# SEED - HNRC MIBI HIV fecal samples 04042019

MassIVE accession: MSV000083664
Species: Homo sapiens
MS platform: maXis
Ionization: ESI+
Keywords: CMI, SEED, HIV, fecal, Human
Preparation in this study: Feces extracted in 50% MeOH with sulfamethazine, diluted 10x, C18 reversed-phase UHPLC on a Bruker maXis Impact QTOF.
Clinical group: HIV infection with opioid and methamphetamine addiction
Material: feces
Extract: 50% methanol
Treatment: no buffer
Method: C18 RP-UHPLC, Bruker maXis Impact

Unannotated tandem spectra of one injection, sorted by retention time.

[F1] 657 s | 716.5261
460.2794:26,
461.2826:7,
649.5513:1,
713.4409:1,
713.5701:2,
716.5194:100

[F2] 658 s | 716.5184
460.2795:20,
461.2871:6,
462.2952:1,
700.2175:1,
713.4448:1,
716.5195:100

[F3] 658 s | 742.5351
460.2810:20,
461.2836:7,
462.2894:2,
609.4822:5,
701.5202:2,
725.4830:1,
739.9756:2,
740.1771:4,
740.5084:11,
740.8429:5,
742.5359:100

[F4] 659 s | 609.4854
316.2384:65,
317.2418:12,
569.4490:5,
607.4734:6,
609.4880:100

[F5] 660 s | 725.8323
316.2419:3,
609.4819:13,
610.4843:4,
685.4355:18,
686.4409:12,
722.2199:5,
722.5405:2,
722.7296:8,
723.7087:2,
725.8297:100

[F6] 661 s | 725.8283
226.9529:3,
316.2376:4,
525.3394:2,
609.4890:9,
610.4863:3,
685.4374:8,
686.4375:3,
687.4378:2,
722.2328:6,
722.4706:5,
722.5571:2,
722.7331:3,
722.9767:4,
723.4683:2,
725.8288:100

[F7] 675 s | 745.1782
166.0903:2,
216.9251:4,
226.9514:3,
277.2177:8,
278.2122:3,
313.2077:3,
331.2281:4,
387.2518:7,
461.2986:5,
607.4678:5,
608.4743:4,
671.5198:4,
676.5960:3,
725.7301:6,
726.2444:3,
742.5337:3,
743.4940:3,
745.1767:100

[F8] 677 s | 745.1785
216.9250:2,
277.2112:2,
461.2898:2,
559.5204:3,
607.4691:3,
608.4753:2,
725.7521:2,
725.9822:2,
745.1766:100

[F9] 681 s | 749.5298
90.9770:2,
216.9227:3,
329.2458:6,
419.2575:10,
681.5515:3,
683.5068:3,
703.5261:100,
704.5265:53,
705.5327:12,
745.8451:14,
746.1816:13,
746.5038:9,
746.7558:5,
747.2437:3,
747.4908:4,
747.5695:9,
747.7406:4,
747.9932:4

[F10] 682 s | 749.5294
329.2461:4,
419.2538:12,
420.2579:4,
681.5442:2,
703.5256:100,
704.5291:48,
705.5330:12,
706.5350:3,
745.8492:10,
746.1810:8,
746.5181:4,
747.0034:4,
747.5925:3,
747.7456:2

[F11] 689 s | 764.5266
90.9776:4,
132.9913:4,
158.9623:6,
226.9527:14,
420.2529:4,
703.5223:5,
704.5217:4,
746.5148:4,
750.9885:7,
761.5909:6,
761.9979:8,
762.2638:14,
762.5048:14,
762.7653:6,
763.0057:4,
764.5251:100

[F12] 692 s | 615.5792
216.9221:2,
615.5807:100

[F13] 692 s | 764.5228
159.9619:2,
175.0373:2,
216.9273:2,
226.9526:3,
526.3462:2,
762.0059:6,
762.2578:10,
762.5010:5,
762.7462:4,
762.8484:2,
763.0142:2,
764.5251:100

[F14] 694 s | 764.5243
158.9633:3,
216.9246:2,
226.9523:3,
695.5632:2,
761.5792:2,
762.0019:7,
762.2490:11,
762.5004:2,
762.6023:2,
762.7568:6,
763.0087:2,
764.5241:100

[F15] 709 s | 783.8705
226.9524:5,
781.1833:7,
782.1857:5,
783.8726:100

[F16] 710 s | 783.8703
132.9858:2,
187.0334:2,
409.2689:3,
670.9662:2,
743.7496:3,
765.7496:2,
781.1794:6,
782.1944:4,
783.8717:100

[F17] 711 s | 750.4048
327.2295:2,
685.5129:5,
694.3517:2,
709.3798:100,
710.3843:43,
711.3807:53,
712.3809:20,
713.3893:2,
714.3800:2,
733.2399:3

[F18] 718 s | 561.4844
90.9755:10,
158.9633:11,
310.3116:5,
518.9826:3,
559.1282:7,
559.2385:4,
559.3829:8,
559.5165:100,
561.4851:51

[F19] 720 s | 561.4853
90.9761:9,
132.9892:4,
158.9660:7,
226.9546:7,
282.2841:3,
559.1298:9,
559.3734:6,
559.4164:5,
559.5175:100,
561.4855:68

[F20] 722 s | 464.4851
90.9779:12,
158.9640:11,
184.8886:3,
226.9528:7,
446.4742:3,
464.4840:100
